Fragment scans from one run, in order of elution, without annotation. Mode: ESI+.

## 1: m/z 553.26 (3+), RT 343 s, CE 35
(425.78 : 32), (451.48 : 23), (457.09 : 23), (532.23 : 36), (538.60 : 25), (541.96 : 43), (575.34 : 53), (631.93 : 100), (676.51 : 71), (681.79 : 36), (690.23 : 91), (691.00 : 97), (701.52 : 42), (733.06 : 28)

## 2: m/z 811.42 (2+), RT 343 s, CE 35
(666.45 : 12), (680.25 : 43), (680.98 : 12), (722.73 : 10), (723.43 : 4), (727.91 : 5), (736.92 : 100), (788.44 : 17), (793.63 : 7), (1066.50 : 6), (1164.52 : 9), (1165.56 : 13), (1166.61 : 6), (1222.60 : 6)

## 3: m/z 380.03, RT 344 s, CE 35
(311.90 : 100)

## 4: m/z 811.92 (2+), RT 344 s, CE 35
(666.31 : 7), (667.01 : 13), (679.71 : 7), (680.65 : 46), (681.36 : 10), (723.46 : 13), (737.12 : 100), (737.97 : 18), (789.00 : 17), (793.78 : 5), (794.59 : 8), (1165.52 : 8), (1166.51 : 12), (1223.61 : 6)

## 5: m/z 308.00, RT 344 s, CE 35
(175.11 : 10), (180.12 : 3), (201.97 : 29), (208.04 : 6), (209.15 : 8), (223.01 : 3), (238.00 : 2), (244.07 : 89), (245.10 : 12), (265.95 : 49), (280.09 : 100)

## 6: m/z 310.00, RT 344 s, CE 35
(175.08 : 3), (177.06 : 5), (202.02 : 10), (204.08 : 19), (208.11 : 4), (209.21 : 5), (240.08 : 4), (244.05 : 23), (245.21 : 7), (246.07 : 55), (247.11 : 7), (267.37 : 3), (268.04 : 42), (282.02 : 100)

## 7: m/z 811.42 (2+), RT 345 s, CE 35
(666.12 : 12), (680.35 : 71), (681.27 : 9), (722.92 : 18), (727.87 : 6), (736.73 : 100), (737.52 : 35), (788.50 : 24), (793.40 : 5), (1065.46 : 5), (1066.45 : 7), (1164.53 : 7), (1165.52 : 19), (1222.56 : 10)

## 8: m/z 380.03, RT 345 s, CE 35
(311.93 : 100)

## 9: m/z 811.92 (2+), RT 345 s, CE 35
(666.85 : 14), (680.18 : 33), (680.90 : 47), (723.28 : 18), (728.59 : 8), (736.89 : 71), (737.54 : 100), (788.83 : 26), (794.04 : 13), (1066.49 : 9), (1164.47 : 7), (1165.59 : 15), (1166.59 : 22), (1223.51 : 9)

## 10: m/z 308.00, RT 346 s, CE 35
(175.02 : 9), (180.20 : 4), (202.07 : 27), (208.10 : 8), (209.13 : 8), (216.12 : 2), (223.09 : 2), (237.99 : 3), (244.10 : 84), (245.15 : 13), (265.97 : 52), (279.98 : 100)

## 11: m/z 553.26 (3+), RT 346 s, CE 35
(425.79 : 34), (457.04 : 42), (538.49 : 43), (542.22 : 43), (575.21 : 40), (575.97 : 32), (621.98 : 32), (631.75 : 74), (632.38 : 30), (676.44 : 63), (690.20 : 97), (690.97 : 100), (701.56 : 54), (732.96 : 34)

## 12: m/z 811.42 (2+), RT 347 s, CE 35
(665.82 : 7), (666.53 : 11), (679.82 : 28), (680.50 : 33), (722.42 : 8), (723.14 : 8), (736.61 : 100), (737.41 : 15), (787.89 : 10), (788.58 : 11), (793.12 : 8), (1065.48 : 7), (1164.50 : 15), (1165.53 : 12)

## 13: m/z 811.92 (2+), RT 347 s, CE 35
(666.70 : 19), (680.16 : 31), (680.91 : 57), (723.17 : 23), (736.56 : 36), (737.27 : 100), (737.88 : 31), (788.91 : 33), (794.39 : 10), (1067.43 : 9), (1165.49 : 13), (1166.51 : 24), (1222.52 : 8), (1223.63 : 7)

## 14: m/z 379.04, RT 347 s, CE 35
(310.01 : 31), (310.98 : 100)

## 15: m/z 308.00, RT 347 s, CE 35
(175.09 : 8), (180.14 : 3), (202.06 : 29), (208.09 : 7), (209.18 : 8), (216.11 : 3), (222.99 : 2), (244.09 : 87), (245.16 : 11), (265.94 : 46), (280.03 : 100)

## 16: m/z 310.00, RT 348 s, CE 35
(174.98 : 3), (177.13 : 6), (202.10 : 9), (204.03 : 17), (208.08 : 4), (209.09 : 6), (210.14 : 3), (239.98 : 4), (244.09 : 28), (245.16 : 9), (246.07 : 57), (247.15 : 9), (267.94 : 50), (281.95 : 100)

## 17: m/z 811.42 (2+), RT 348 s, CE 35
(666.14 : 15), (680.18 : 51), (680.96 : 13), (722.85 : 22), (728.12 : 8), (736.65 : 100), (737.44 : 29), (788.22 : 21), (793.96 : 6), (1065.41 : 6), (1066.44 : 8), (1164.59 : 14), (1165.55 : 15), (1222.57 : 7)

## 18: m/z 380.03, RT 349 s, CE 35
(310.11 : 2), (311.92 : 100)

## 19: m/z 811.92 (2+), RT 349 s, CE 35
(666.65 : 19), (680.13 : 29), (680.93 : 49), (722.79 : 7), (723.48 : 17), (736.84 : 59), (737.48 : 100), (788.79 : 24), (794.09 : 14), (1066.44 : 7), (1164.55 : 7), (1165.57 : 14), (1166.53 : 18), (1223.54 : 8)

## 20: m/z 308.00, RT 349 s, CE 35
(175.09 : 9), (180.16 : 4), (202.09 : 31), (208.11 : 8), (209.11 : 11), (222.96 : 3), (238.03 : 4), (244.11 : 90), (245.05 : 12), (265.92 : 50), (280.03 : 100)

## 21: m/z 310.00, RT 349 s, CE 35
(175.18 : 4), (177.05 : 5), (180.08 : 3), (202.07 : 8), (204.10 : 19), (208.13 : 5), (209.13 : 6), (225.04 : 3), (239.97 : 3), (244.06 : 30), (245.96 : 62), (247.09 : 8), (267.99 : 55), (282.02 : 100)

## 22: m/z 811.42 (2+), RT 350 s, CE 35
(666.43 : 14), (680.25 : 60), (680.94 : 15), (723.07 : 12), (736.75 : 100), (737.47 : 33), (788.47 : 21), (793.24 : 8), (794.03 : 8), (1066.48 : 6), (1164.49 : 9), (1165.47 : 18), (1166.45 : 6), (1222.45 : 9)

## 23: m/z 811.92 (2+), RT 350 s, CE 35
(666.22 : 8), (667.01 : 14), (680.60 : 57), (681.41 : 12), (723.49 : 12), (736.37 : 16), (737.25 : 100), (737.94 : 24), (788.98 : 23), (794.16 : 12), (1164.76 : 7), (1165.66 : 8), (1166.52 : 11), (1223.57 : 9)

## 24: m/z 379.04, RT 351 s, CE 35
(310.00 : 30), (310.99 : 100)

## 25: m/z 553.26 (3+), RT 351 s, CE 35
(425.91 : 42), (451.46 : 37), (457.10 : 47), (481.24 : 40), (538.48 : 36), (541.72 : 67), (575.43 : 76), (631.73 : 70), (632.46 : 67), (676.30 : 46), (681.49 : 37), (690.19 : 99), (691.00 : 100), (733.04 : 54)

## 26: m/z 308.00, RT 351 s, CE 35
(175.11 : 6), (180.05 : 4), (202.00 : 25), (208.16 : 7), (209.21 : 10), (216.09 : 2), (238.12 : 3), (244.05 : 88), (245.14 : 12), (265.93 : 48), (280.09 : 100)

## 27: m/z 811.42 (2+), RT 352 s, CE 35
(666.09 : 17), (680.17 : 57), (680.97 : 12), (722.71 : 15), (736.66 : 100), (737.43 : 27), (788.24 : 17), (788.96 : 6), (793.15 : 6), (1065.40 : 5), (1066.44 : 8), (1164.47 : 11), (1165.54 : 16), (1222.51 : 7)

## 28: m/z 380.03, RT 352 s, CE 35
(311.93 : 100)

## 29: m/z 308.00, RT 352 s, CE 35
(175.07 : 9), (180.11 : 4), (202.09 : 29), (208.15 : 8), (209.12 : 9), (216.14 : 3), (223.01 : 2), (237.94 : 2), (244.08 : 96), (245.07 : 11), (266.01 : 50), (279.97 : 100)

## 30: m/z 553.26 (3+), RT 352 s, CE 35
(425.74 : 16), (451.31 : 19), (457.16 : 17), (489.81 : 16), (532.40 : 24), (533.64 : 16), (541.66 : 19), (542.28 : 13), (575.27 : 33), (621.93 : 23), (631.94 : 57), (676.52 : 34), (690.44 : 100), (701.49 : 17)

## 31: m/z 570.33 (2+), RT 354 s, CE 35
(448.98 : 2), (482.80 : 4), (483.42 : 2), (491.80 : 4), (492.44 : 2), (505.78 : 5), (506.41 : 4), (539.31 : 4), (540.01 : 3), (541.49 : 100), (548.30 : 3), (561.54 : 14)

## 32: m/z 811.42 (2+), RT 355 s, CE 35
(666.28 : 15), (680.24 : 59), (680.96 : 16), (722.74 : 16), (728.07 : 6), (736.75 : 100), (737.49 : 35), (788.54 : 24), (793.67 : 10), (1066.49 : 9), (1164.40 : 10), (1165.51 : 21), (1166.55 : 9), (1222.60 : 8)

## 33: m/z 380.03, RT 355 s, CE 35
(311.90 : 100)

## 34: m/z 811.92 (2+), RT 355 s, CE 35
(666.16 : 7), (666.95 : 13), (680.26 : 36), (680.99 : 42), (723.07 : 15), (736.65 : 30), (737.45 : 100), (788.99 : 25), (794.15 : 11), (1066.52 : 6), (1067.44 : 5), (1165.52 : 12), (1166.51 : 15), (1223.55 : 5)

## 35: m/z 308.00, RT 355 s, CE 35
(175.03 : 9), (180.09 : 3), (202.04 : 30), (208.13 : 8), (209.25 : 8), (216.09 : 3), (222.99 : 2), (238.04 : 3), (244.05 : 92), (245.04 : 13), (265.91 : 49), (280.08 : 100)

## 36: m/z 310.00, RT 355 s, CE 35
(177.06 : 7), (202.09 : 11), (204.06 : 20), (208.12 : 4), (209.17 : 5), (210.22 : 4), (211.18 : 3), (225.02 : 3), (244.05 : 31), (245.20 : 7), (246.05 : 59), (247.10 : 8), (267.94 : 54), (281.99 : 100)

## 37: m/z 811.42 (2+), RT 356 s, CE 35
(666.12 : 11), (680.24 : 47), (680.96 : 11), (722.76 : 11), (728.11 : 7), (736.90 : 100), (788.28 : 14), (789.03 : 6), (793.48 : 7), (1066.46 : 6), (1164.65 : 8), (1165.60 : 14), (1166.67 : 4), (1222.64 : 6)

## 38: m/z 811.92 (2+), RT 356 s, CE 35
(666.18 : 8), (666.93 : 11), (680.55 : 53), (681.37 : 11), (723.19 : 11), (728.48 : 5), (737.11 : 100), (737.95 : 21), (788.99 : 26), (794.39 : 11), (1067.54 : 6), (1165.49 : 9), (1166.56 : 14), (1223.59 : 5)

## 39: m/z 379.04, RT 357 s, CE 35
(310.06 : 44), (310.96 : 100)

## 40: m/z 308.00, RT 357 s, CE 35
(175.11 : 10), (180.15 : 2), (202.00 : 29), (208.11 : 8), (209.05 : 10), (223.03 : 3), (244.04 : 91), (245.09 : 14), (266.03 : 59), (280.10 : 100)

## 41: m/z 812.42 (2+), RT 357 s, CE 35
(666.05 : 6), (667.06 : 10), (680.14 : 11), (680.75 : 19), (681.40 : 38), (723.07 : 10), (723.84 : 7), (737.03 : 51), (737.90 : 100), (789.40 : 26), (794.57 : 13), (1165.49 : 8), (1166.54 : 15), (1167.54 : 12)

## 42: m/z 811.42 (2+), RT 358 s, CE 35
(666.14 : 20), (680.24 : 100), (722.65 : 23), (736.42 : 92), (737.07 : 100), (788.18 : 29), (793.57 : 12), (801.62 : 6), (1065.39 : 10), (1066.41 : 8), (1164.48 : 21), (1165.55 : 21), (1221.53 : 9), (1222.50 : 9)

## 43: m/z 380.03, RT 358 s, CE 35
(311.91 : 100)

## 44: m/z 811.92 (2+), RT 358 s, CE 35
(666.15 : 8), (667.03 : 14), (680.08 : 29), (680.89 : 61), (723.51 : 15), (736.65 : 42), (737.32 : 100), (737.93 : 24), (788.96 : 31), (793.81 : 8), (1164.63 : 8), (1165.55 : 11), (1166.52 : 18), (1223.50 : 9)

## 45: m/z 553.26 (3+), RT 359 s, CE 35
(425.93 : 23), (457.02 : 18), (541.70 : 41), (575.49 : 34), (622.06 : 16), (631.94 : 64), (633.01 : 15), (676.98 : 23), (690.51 : 100), (691.41 : 23), (701.60 : 16), (733.02 : 16), (733.75 : 14), (747.13 : 16)

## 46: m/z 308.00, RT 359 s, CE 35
(175.04 : 8), (180.14 : 4), (202.01 : 28), (208.13 : 8), (209.11 : 10), (223.06 : 2), (238.00 : 3), (244.04 : 86), (245.09 : 15), (266.01 : 46), (280.04 : 100)

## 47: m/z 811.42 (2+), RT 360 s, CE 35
(666.19 : 8), (667.05 : 6), (680.36 : 62), (722.62 : 13), (728.11 : 8), (736.77 : 100), (737.48 : 28), (788.60 : 30), (793.76 : 9), (1066.48 : 9), (1164.38 : 7), (1165.51 : 19), (1166.56 : 7), (1222.56 : 10)

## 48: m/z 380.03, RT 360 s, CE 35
(311.90 : 100)

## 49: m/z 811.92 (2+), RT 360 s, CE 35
(666.82 : 9), (680.18 : 19), (681.05 : 53), (723.61 : 11), (728.53 : 8), (736.69 : 36), (737.45 : 100), (788.92 : 21), (794.16 : 12), (1067.42 : 5), (1165.83 : 11), (1166.57 : 15), (1222.70 : 6), (1223.57 : 6)

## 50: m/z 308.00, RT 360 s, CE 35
(175.02 : 7), (180.09 : 2), (202.12 : 28), (208.03 : 6), (209.16 : 8), (223.15 : 3), (244.09 : 89), (245.11 : 11), (266.02 : 51), (279.97 : 100)

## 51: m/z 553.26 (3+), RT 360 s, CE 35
(425.95 : 19), (456.93 : 24), (460.64 : 16), (541.51 : 44), (575.78 : 35), (621.59 : 26), (632.08 : 61), (632.96 : 18), (676.39 : 27), (690.47 : 100), (691.28 : 22), (692.56 : 17), (701.54 : 40), (732.86 : 33)

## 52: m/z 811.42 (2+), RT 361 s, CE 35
(666.51 : 10), (679.90 : 16), (680.68 : 50), (722.80 : 15), (727.75 : 5), (736.74 : 100), (737.38 : 36), (788.42 : 23), (794.07 : 6), (1066.42 : 8), (1164.51 : 6), (1165.50 : 20), (1166.60 : 8), (1222.45 : 10)

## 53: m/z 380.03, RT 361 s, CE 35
(311.87 : 100)

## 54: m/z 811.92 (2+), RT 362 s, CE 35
(666.79 : 17), (680.15 : 28), (680.95 : 63), (723.18 : 19), (728.22 : 7), (736.78 : 59), (737.50 : 100), (788.90 : 29), (794.12 : 19), (1067.40 : 9), (1164.67 : 8), (1165.50 : 10), (1166.50 : 19), (1223.56 : 7)

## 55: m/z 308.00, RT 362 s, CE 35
(175.12 : 8), (180.16 : 4), (202.00 : 30), (208.10 : 6), (209.19 : 10), (238.09 : 3), (244.05 : 92), (245.15 : 11), (265.96 : 50), (280.00 : 100)

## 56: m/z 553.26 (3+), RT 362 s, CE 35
(425.85 : 14), (456.95 : 17), (533.54 : 24), (541.88 : 36), (547.57 : 13), (575.44 : 29), (621.98 : 15), (632.02 : 46), (676.49 : 27), (681.60 : 13), (690.48 : 100), (691.44 : 14), (701.50 : 21), (733.49 : 13)

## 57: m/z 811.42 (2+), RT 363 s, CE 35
(666.14 : 15), (680.25 : 49), (681.06 : 12), (722.69 : 13), (723.45 : 7), (736.80 : 100), (737.46 : 17), (788.27 : 20), (789.12 : 8), (793.05 : 6), (793.88 : 6), (1164.61 : 13), (1165.50 : 21), (1222.54 : 6)

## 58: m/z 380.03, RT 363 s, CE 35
(310.01 : 3), (311.18 : 15), (311.97 : 100)

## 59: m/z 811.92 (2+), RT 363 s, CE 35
(666.89 : 16), (680.14 : 26), (680.92 : 46), (722.77 : 7), (723.39 : 12), (728.60 : 7), (736.77 : 59), (737.50 : 100), (788.96 : 26), (794.44 : 10), (1067.47 : 8), (1165.50 : 13), (1166.49 : 16), (1223.50 : 9)

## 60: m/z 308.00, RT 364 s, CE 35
(175.14 : 8), (180.17 : 4), (202.08 : 28), (208.16 : 6), (209.21 : 10), (238.06 : 3), (244.11 : 86), (245.20 : 13), (266.03 : 43), (279.98 : 100)

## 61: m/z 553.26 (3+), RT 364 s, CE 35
(456.97 : 52), (468.10 : 30), (481.05 : 28), (527.94 : 38), (533.77 : 48), (541.75 : 62), (575.51 : 74), (622.26 : 33), (631.71 : 55), (632.47 : 62), (676.49 : 71), (690.29 : 100), (690.94 : 71), (733.14 : 59)

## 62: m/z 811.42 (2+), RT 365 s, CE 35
(666.60 : 12), (680.32 : 69), (723.01 : 16), (728.69 : 5), (736.78 : 100), (737.47 : 29), (788.43 : 17), (793.64 : 12), (995.50 : 6), (1066.46 : 8), (1164.54 : 7), (1165.51 : 19), (1166.61 : 7), (1222.44 : 9)

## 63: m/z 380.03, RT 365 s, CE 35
(311.90 : 100)

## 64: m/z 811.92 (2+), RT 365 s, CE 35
(666.64 : 14), (680.27 : 27), (681.03 : 39), (723.47 : 12), (736.66 : 32), (737.56 : 100), (789.14 : 17), (793.72 : 5), (794.37 : 8), (1066.41 : 5), (1165.54 : 10), (1166.59 : 16), (1222.55 : 5), (1223.53 : 7)

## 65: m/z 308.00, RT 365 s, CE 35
(174.98 : 8), (180.20 : 3), (202.08 : 28), (208.13 : 6), (209.23 : 10), (216.03 : 2), (238.17 : 3), (244.05 : 81), (245.08 : 11), (265.91 : 45), (280.02 : 100)

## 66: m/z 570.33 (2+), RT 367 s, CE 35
(408.49 : 3), (449.10 : 3), (483.03 : 6), (491.93 : 4), (505.73 : 4), (506.35 : 3), (539.38 : 5), (541.48 : 100), (561.25 : 8), (561.96 : 5)

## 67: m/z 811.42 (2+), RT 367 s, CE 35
(666.55 : 13), (680.16 : 55), (680.96 : 12), (722.91 : 22), (736.77 : 100), (737.54 : 30), (788.51 : 22), (793.69 : 9), (1065.61 : 6), (1066.53 : 6), (1164.55 : 8), (1165.52 : 17), (1166.51 : 7), (1222.50 : 8)

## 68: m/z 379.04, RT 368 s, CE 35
(310.05 : 38), (310.96 : 100)

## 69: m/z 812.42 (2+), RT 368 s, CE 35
(666.25 : 15), (667.28 : 20), (680.57 : 45), (681.39 : 55), (723.10 : 10), (724.01 : 15), (737.02 : 65), (737.84 : 100), (738.48 : 20), (789.41 : 41), (794.33 : 10), (1165.44 : 11), (1166.57 : 16), (1167.60 : 21)

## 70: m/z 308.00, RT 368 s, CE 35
(175.06 : 6), (180.07 : 3), (201.98 : 23), (208.15 : 7), (209.10 : 7), (216.17 : 3), (222.96 : 2), (238.05 : 4), (244.04 : 91), (245.05 : 13), (265.92 : 53), (280.02 : 100)

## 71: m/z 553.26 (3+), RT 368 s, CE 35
(425.82 : 17), (489.13 : 18), (527.46 : 15), (533.29 : 24), (541.97 : 30), (575.35 : 21), (621.76 : 21), (631.95 : 36), (677.63 : 14), (690.45 : 100), (691.50 : 17), (701.51 : 19), (702.77 : 17), (732.62 : 22)

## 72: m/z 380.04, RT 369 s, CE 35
(311.92 : 100)

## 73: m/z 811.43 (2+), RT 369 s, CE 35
(666.18 : 12), (680.30 : 51), (680.96 : 10), (722.79 : 14), (728.33 : 7), (736.77 : 100), (737.45 : 28), (788.31 : 16), (788.94 : 14), (793.68 : 8), (1066.55 : 8), (1164.53 : 9), (1165.52 : 20), (1222.59 : 11)

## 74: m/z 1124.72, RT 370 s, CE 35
(948.15 : 11), (1066.76 : 100), (1106.54 : 4)

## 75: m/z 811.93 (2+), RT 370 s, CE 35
(667.01 : 16), (680.62 : 67), (681.28 : 26), (722.68 : 23), (723.53 : 13), (728.56 : 27), (736.19 : 21), (737.20 : 100), (737.98 : 29), (788.95 : 58), (794.36 : 18), (1066.11 : 17), (1166.67 : 37), (1222.44 : 10)

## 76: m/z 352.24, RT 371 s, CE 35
(118.30 : 3), (235.13 : 100)

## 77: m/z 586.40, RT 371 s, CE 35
(235.22 : 16), (351.46 : 13), (352.14 : 24), (362.20 : 3), (468.75 : 100), (568.50 : 2)

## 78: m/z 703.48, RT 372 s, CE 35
(351.83 : 49), (469.06 : 100)

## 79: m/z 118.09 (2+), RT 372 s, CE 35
(58.41 : 86), (59.28 : 100), (118.34 : 15)

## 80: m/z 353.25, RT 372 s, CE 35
(118.20 : 4), (235.15 : 71), (236.18 : 100)

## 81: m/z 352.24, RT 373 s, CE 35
(118.31 : 3), (235.11 : 100)

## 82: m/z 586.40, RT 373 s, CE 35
(235.25 : 27), (351.67 : 71), (352.28 : 7), (468.49 : 75), (469.13 : 100), (568.14 : 3)

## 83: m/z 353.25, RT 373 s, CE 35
(235.19 : 64), (236.22 : 100)

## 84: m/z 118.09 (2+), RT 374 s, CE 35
(58.34 : 82), (59.32 : 100), (100.29 : 2), (118.30 : 10)

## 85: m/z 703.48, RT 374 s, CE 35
(468.94 : 100)

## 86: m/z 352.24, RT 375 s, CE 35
(118.18 : 3), (235.08 : 100)

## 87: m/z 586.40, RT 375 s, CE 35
(235.20 : 13), (287.42 : 2), (351.27 : 7), (351.99 : 42), (468.73 : 100), (469.45 : 2)

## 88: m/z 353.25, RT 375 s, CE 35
(118.26 : 4), (235.09 : 47), (236.15 : 100), (308.06 : 2)

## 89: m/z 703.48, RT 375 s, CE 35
(351.03 : 100), (469.32 : 76), (585.64 : 73), (599.73 : 62)

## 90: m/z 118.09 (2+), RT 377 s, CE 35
(58.30 : 74), (59.33 : 100), (102.32 : 5), (118.33 : 10)

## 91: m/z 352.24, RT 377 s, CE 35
(118.28 : 3), (235.20 : 100)

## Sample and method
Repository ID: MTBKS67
